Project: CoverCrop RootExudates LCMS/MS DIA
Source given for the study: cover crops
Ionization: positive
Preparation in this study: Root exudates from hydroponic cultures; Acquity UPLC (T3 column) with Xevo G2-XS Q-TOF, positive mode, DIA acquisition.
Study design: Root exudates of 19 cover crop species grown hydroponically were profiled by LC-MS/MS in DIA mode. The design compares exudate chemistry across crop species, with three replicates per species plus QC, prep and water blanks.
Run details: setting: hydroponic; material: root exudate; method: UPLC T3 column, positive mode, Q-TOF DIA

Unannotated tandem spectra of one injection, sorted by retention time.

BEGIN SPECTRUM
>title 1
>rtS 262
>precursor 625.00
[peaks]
620.399/100
569.314/89
508.300/54
347.204/44
621.403/33
570.318/23
114.092/21
526.433/14
509.302/14
521.332/14
533.205/14
598.418/13
112.112/11
361.184/11
END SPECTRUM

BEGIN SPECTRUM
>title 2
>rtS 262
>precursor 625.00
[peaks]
620.399/100
569.314/84
347.204/51
508.300/42
621.403/33
570.318/21
114.092/20
521.332/14
598.419/12
526.432/12
348.213/12
509.302/11
112.112/11
361.184/10
END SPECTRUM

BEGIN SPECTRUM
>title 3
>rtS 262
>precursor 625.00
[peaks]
620.399/100
569.314/85
347.204/60
508.299/37
621.402/33
570.318/22
114.092/21
348.213/13
521.332/13
598.418/11
112.112/10
585.288/10
421.241/10
509.302/10
END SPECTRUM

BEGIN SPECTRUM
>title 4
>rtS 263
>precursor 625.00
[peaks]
569.315/100
620.400/79
347.204/65
508.300/38
621.403/26
570.318/25
114.092/18
348.211/13
585.289/12
421.241/10
509.303/10
449.310/10
598.419/9
112.112/9
END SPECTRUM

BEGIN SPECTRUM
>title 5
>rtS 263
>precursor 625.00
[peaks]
569.315/100
347.204/68
620.399/59
508.299/42
570.317/23
621.403/19
114.092/17
585.289/15
348.210/13
449.310/12
421.241/12
509.303/11
549.201/8
112.112/8
END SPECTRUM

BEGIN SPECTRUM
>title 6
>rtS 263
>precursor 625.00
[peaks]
569.315/100
347.204/47
620.399/33
508.299/24
570.319/22
114.092/11
585.289/11
621.403/11
421.241/9
449.310/9
348.208/8
263.212/7
509.302/6
256.170/6
END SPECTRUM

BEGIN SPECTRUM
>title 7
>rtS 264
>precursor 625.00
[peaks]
569.315/100
347.204/67
620.399/46
570.318/26
508.300/21
114.092/16
421.241/15
621.403/15
449.310/13
263.212/12
585.289/12
348.209/11
256.170/10
583.294/9
END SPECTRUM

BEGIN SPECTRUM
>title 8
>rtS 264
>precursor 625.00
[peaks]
347.204/100
569.314/89
620.399/77
621.402/25
114.092/24
421.241/22
570.318/22
263.212/21
449.310/21
508.300/17
348.208/17
256.170/13
583.294/12
361.184/12
END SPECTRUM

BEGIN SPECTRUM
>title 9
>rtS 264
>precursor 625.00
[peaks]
347.204/100
620.400/65
569.315/40
421.241/23
114.092/23
621.403/22
263.212/22
449.310/21
348.208/18
361.184/12
598.418/10
112.112/10
570.318/10
549.201/9
END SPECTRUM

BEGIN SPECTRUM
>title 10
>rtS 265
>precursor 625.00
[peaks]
347.205/100
620.399/44
114.092/22
421.241/21
449.310/20
263.212/20
348.208/17
621.403/14
569.315/14
549.201/13
361.184/11
112.112/10
184.133/9
547.221/8
END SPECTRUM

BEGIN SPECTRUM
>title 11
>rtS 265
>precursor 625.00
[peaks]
347.205/100
620.399/22
114.092/20
421.241/19
449.310/18
263.212/17
348.208/14
549.201/13
361.184/10
184.133/9
112.112/9
621.402/7
547.222/7
607.368/6
END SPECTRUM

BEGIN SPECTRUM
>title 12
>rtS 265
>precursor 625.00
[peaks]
347.204/100
114.092/19
449.310/18
421.241/18
263.212/16
348.209/14
620.399/11
549.201/11
361.184/10
112.112/8
184.133/7
607.368/7
181.134/6
273.168/5
END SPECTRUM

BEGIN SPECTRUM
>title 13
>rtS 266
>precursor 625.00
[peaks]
347.204/100
449.310/21
114.092/17
421.241/17
263.212/15
348.209/12
361.184/10
112.112/7
607.368/7
549.201/6
181.134/6
273.168/6
450.312/5
287.147/5
END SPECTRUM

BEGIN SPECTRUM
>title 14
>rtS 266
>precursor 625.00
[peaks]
347.204/100
449.310/31
263.212/18
114.092/17
421.241/16
348.209/15
361.184/11
450.313/8
112.112/8
607.368/7
181.134/7
287.147/6
273.168/6
535.347/5
END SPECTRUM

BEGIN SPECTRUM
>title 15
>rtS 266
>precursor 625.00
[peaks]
347.204/100
449.310/41
263.212/24
114.092/16
421.241/16
348.208/14
361.184/11
450.313/10
181.134/10
112.112/9
273.167/8
607.368/7
287.147/7
535.347/6
END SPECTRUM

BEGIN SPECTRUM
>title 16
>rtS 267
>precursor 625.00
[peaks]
347.204/100
449.310/41
263.212/33
114.092/15
348.208/13
421.241/13
181.134/13
450.313/10
361.184/10
112.113/9
273.168/7
287.147/7
607.369/7
264.215/6
END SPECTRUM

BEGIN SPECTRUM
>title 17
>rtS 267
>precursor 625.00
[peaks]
347.204/100
263.212/42
449.310/36
181.134/16
114.091/15
348.208/14
421.241/12
361.184/11
112.112/10
450.313/9
287.147/8
607.368/8
264.215/8
273.168/8
END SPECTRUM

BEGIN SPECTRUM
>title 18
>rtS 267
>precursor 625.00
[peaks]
347.205/100
263.212/42
449.310/29
348.209/18
181.134/16
114.092/16
361.184/13
421.242/12
112.112/12
287.147/10
563.216/10
607.368/9
264.215/8
273.168/8
END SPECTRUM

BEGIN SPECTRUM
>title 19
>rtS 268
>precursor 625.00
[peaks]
347.205/100
263.212/33
449.310/22
348.209/18
114.092/16
361.184/15
287.147/13
421.241/13
112.112/13
181.134/12
563.217/12
535.347/10
273.168/8
607.369/8
END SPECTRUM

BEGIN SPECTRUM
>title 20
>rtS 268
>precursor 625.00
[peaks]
347.205/100
263.213/20
348.209/19
114.092/17
449.309/17
361.184/17
287.147/17
112.113/13
421.241/13
563.217/12
535.347/11
273.168/10
607.369/8
181.134/8
END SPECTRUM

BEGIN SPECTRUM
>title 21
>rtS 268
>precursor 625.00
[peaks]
347.205/100
449.309/20
287.147/19
114.092/18
348.209/18
361.184/16
273.168/15
112.112/13
421.241/12
263.212/10
563.217/10
535.347/10
607.368/8
202.160/6
END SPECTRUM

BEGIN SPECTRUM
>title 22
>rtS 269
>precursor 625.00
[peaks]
347.204/100
449.310/29
273.167/21
114.092/21
287.147/18
348.208/18
361.184/16
112.112/14
421.241/11
563.216/9
535.347/8
607.369/8
450.312/7
202.159/7
END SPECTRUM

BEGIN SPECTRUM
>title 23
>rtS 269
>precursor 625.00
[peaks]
347.205/100
449.310/37
273.168/31
114.092/24
348.208/17
287.147/17
112.112/15
361.184/14
563.217/10
613.339/10
421.241/10
450.313/9
335.111/9
535.348/7
END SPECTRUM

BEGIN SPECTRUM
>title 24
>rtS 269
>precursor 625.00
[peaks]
347.204/100
273.168/39
449.310/35
114.092/26
613.340/22
348.208/17
112.112/15
563.216/14
287.147/14
361.184/14
335.111/12
421.242/10
450.313/9
535.347/9
END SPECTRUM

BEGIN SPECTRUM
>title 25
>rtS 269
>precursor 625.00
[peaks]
347.205/100
273.168/47
613.341/38
114.092/26
449.310/25
563.217/20
348.208/17
112.112/16
335.111/15
287.147/14
361.184/13
421.241/11
614.345/10
535.347/10
END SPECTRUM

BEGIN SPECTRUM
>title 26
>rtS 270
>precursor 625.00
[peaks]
347.204/100
613.341/69
273.168/60
114.092/30
563.216/24
614.344/19
348.207/18
449.310/18
112.112/18
335.111/15
421.241/15
287.147/15
361.184/14
535.347/12
END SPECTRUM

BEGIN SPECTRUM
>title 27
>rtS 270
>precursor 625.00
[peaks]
347.204/100
613.341/97
273.168/74
114.092/33
614.345/26
112.112/20
563.216/19
588.410/18
348.207/18
287.148/17
421.242/17
361.184/14
607.368/13
335.111/13
END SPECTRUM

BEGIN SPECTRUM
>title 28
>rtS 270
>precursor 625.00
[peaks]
613.341/100
347.205/84
273.168/71
114.092/30
614.345/27
588.410/19
112.113/18
287.148/17
348.207/16
319.238/15
421.242/13
607.368/11
361.184/11
405.211/11
END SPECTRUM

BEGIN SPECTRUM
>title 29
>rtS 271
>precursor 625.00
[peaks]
613.341/100
273.168/67
347.204/66
114.092/32
614.344/26
319.239/18
112.112/17
588.409/17
287.148/15
348.206/13
449.310/12
421.241/12
405.210/11
577.231/9
END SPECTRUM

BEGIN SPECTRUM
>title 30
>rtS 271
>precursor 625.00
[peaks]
613.341/100
273.168/65
347.204/48
114.092/33
614.345/27
319.238/20
449.310/18
112.112/16
287.148/13
588.410/12
405.211/11
421.241/10
348.205/10
607.368/10
END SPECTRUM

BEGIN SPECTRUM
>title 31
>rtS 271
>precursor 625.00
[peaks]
613.341/100
273.168/59
114.092/32
347.204/31
614.345/28
449.311/23
319.239/17
112.112/14
607.368/11
405.210/10
577.233/8
274.171/8
287.148/8
210.150/8
END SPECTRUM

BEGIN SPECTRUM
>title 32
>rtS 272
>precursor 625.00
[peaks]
613.341/100
273.168/40
614.345/27
114.092/22
449.310/21
347.204/17
319.238/11
112.112/9
607.368/7
405.210/7
615.347/7
133.087/6
577.232/6
210.150/6
END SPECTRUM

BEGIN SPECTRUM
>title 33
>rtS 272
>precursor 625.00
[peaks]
613.341/100
273.168/31
614.345/22
449.311/21
114.092/20
347.204/14
319.239/9
112.113/8
133.086/6
405.210/6
591.360/6
450.312/5
210.150/5
608.382/5
END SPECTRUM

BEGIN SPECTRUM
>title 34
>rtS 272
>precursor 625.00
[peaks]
613.341/100
614.345/28
273.168/24
449.310/23
114.092/20
347.205/11
319.239/9
112.112/8
615.347/7
405.211/6
450.312/6
133.086/6
591.360/5
210.149/5
END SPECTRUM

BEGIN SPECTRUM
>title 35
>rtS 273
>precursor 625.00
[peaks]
613.341/100
449.310/37
114.092/30
614.344/27
273.168/27
319.238/15
112.112/11
347.204/11
405.210/9
450.312/9
210.150/8
577.232/7
337.210/7
615.347/6
END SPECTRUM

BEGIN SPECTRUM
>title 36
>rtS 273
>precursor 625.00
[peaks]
613.341/100
449.310/77
114.092/61
319.238/40
273.167/38
614.344/27
112.112/22
450.313/19
405.210/19
577.232/17
137.071/16
337.210/15
210.149/15
205.094/14
END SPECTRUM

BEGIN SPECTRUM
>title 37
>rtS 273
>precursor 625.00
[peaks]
449.310/100
114.092/85
319.238/75
613.341/54
273.168/40
137.071/29
112.112/28
450.312/26
337.210/25
219.150/24
577.233/22
405.210/22
579.211/21
391.230/20
END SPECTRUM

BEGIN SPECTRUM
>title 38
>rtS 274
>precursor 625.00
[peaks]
449.310/100
114.092/96
319.238/94
273.168/38
137.071/36
391.231/33
337.210/32
219.150/30
112.112/27
450.312/25
405.210/22
579.212/22
320.241/19
210.149/19
END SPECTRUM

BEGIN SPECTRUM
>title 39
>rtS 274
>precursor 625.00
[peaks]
449.310/100
114.092/84
319.238/75
391.230/39
273.168/33
337.210/29
137.071/26
450.312/24
219.150/23
112.112/22
405.210/18
588.409/17
210.149/17
320.241/16
END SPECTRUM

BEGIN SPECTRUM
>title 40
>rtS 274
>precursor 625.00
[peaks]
449.310/100
114.092/55
319.238/38
391.230/36
273.168/26
450.313/24
588.410/18
337.210/18
112.112/15
137.071/14
210.149/14
465.269/14
621.384/13
405.210/13
END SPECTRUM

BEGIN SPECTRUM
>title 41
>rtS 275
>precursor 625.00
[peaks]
449.310/100
391.231/39
114.092/37
450.313/24
273.168/21
588.410/21
319.238/18
621.384/15
465.270/13
210.149/13
112.112/12
405.211/11
337.211/9
410.302/7
END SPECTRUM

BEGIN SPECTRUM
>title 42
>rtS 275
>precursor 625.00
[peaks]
449.310/100
391.231/53
114.092/34
588.410/28
450.313/24
621.384/21
273.168/19
465.269/15
210.149/13
112.113/13
405.210/11
392.234/10
319.238/10
589.413/9
END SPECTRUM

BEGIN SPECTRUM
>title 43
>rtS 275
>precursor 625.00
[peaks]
449.310/100
391.231/85
588.410/53
114.092/41
621.384/31
450.313/24
465.269/20
273.168/18
589.413/17
112.112/17
392.235/16
210.150/16
405.210/14
593.228/12
END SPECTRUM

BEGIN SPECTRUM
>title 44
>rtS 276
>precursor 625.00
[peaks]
391.231/100
588.410/83
449.310/65
114.092/40
621.384/31
589.414/27
465.268/23
112.113/18
392.234/18
593.228/17
566.429/16
405.211/16
450.313/16
210.150/15
END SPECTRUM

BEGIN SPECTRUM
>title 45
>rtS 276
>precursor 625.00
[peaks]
588.410/100
391.230/95
114.092/36
589.413/33
449.310/30
621.384/27
465.268/22
566.428/19
112.113/17
392.234/17
593.227/17
405.210/15
413.127/14
210.149/12
END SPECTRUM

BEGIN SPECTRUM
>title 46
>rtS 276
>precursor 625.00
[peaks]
588.410/100
391.231/94
589.413/33
114.092/33
621.384/23
465.268/22
566.428/19
392.234/17
112.112/17
413.128/15
405.210/14
593.228/13
449.309/12
210.149/11
END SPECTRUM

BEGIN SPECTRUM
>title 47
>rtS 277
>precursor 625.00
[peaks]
391.231/100
588.410/89
114.092/32
589.413/29
621.384/25
465.267/23
392.234/18
566.428/17
413.127/17
112.112/16
405.210/14
350.241/11
210.149/11
593.227/10
END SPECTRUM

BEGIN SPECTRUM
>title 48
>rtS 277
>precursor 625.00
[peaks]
391.231/100
588.410/67
114.092/27
621.384/25
589.413/22
465.267/19
392.234/18
413.127/16
112.112/14
566.428/13
405.210/11
350.242/10
210.149/10
622.387/8
END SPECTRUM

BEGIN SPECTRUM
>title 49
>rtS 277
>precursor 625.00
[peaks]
391.231/100
588.410/58
621.384/29
114.092/23
589.413/19
392.234/18
465.268/14
413.127/13
112.112/12
566.428/11
405.210/10
622.388/10
210.149/9
297.174/8
END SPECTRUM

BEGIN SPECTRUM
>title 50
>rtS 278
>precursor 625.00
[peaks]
391.231/100
588.411/57
621.385/30
114.092/20
589.414/19
392.235/18
112.113/12
465.268/11
566.429/10
405.211/10
622.388/10
297.174/9
413.128/9
593.227/9
END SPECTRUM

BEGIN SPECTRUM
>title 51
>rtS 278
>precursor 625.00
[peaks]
391.230/100
588.409/57
621.383/31
114.092/19
589.412/19
392.234/18
297.174/12
112.112/12
405.210/11
566.428/11
465.267/11
622.387/10
593.227/10
200.071/9
END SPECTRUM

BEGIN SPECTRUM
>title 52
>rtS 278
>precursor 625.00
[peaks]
391.230/100
588.410/52
621.384/31
114.092/19
392.234/18
589.413/17
317.194/13
297.173/13
112.112/12
405.210/12
465.267/11
200.071/10
622.387/10
566.428/10
END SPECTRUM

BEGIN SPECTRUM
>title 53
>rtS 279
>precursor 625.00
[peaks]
391.231/100
588.410/45
621.384/33
317.194/21
114.092/19
392.234/18
589.413/14
112.112/13
405.210/12
297.174/12
465.267/12
622.387/11
200.071/11
566.428/9
END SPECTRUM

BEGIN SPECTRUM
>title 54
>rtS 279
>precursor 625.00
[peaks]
391.231/100
588.410/40
621.384/36
317.194/30
114.092/20
392.234/18
589.413/13
622.387/12
112.112/12
465.267/11
405.210/11
200.071/10
599.402/9
297.174/8
END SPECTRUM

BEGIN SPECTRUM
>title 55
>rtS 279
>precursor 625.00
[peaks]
391.231/100
588.410/42
317.194/41
621.384/40
114.092/20
392.234/18
589.413/14
622.387/13
405.210/12
200.071/12
112.112/11
465.267/11
599.402/10
562.394/8
END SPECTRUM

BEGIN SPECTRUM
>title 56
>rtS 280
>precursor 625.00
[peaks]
391.230/100
588.410/55
317.194/54
621.383/42
114.092/22
392.234/18
589.413/18
200.071/15
622.387/13
405.210/12
599.402/11
112.112/11
149.024/11
566.427/10
END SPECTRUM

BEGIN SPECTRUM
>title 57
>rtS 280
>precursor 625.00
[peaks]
391.231/100
317.194/71
588.410/65
621.384/39
114.092/24
589.414/21
200.071/21
392.234/17
622.388/13
149.024/13
405.211/12
112.113/12
566.428/12
562.395/11
END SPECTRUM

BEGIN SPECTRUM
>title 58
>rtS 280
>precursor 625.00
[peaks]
391.231/100
317.194/85
588.410/68
621.384/39
114.092/25
589.413/22
200.071/21
392.234/18
318.198/14
566.428/13
112.112/13
405.210/13
562.394/13
622.387/12
END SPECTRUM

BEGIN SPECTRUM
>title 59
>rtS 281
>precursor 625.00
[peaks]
391.231/100
317.194/99
588.410/60
621.384/43
114.092/29
589.414/19
392.235/18
200.072/18
562.395/16
331.173/16
318.198/15
112.112/14
405.211/14
622.387/14
END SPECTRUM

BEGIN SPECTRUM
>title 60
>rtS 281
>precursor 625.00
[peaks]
317.194/100
391.230/91
621.384/43
588.409/39
114.092/28
562.394/19
331.173/19
392.234/16
318.198/15
622.387/14
112.112/13
465.267/13
405.210/13
589.412/12
END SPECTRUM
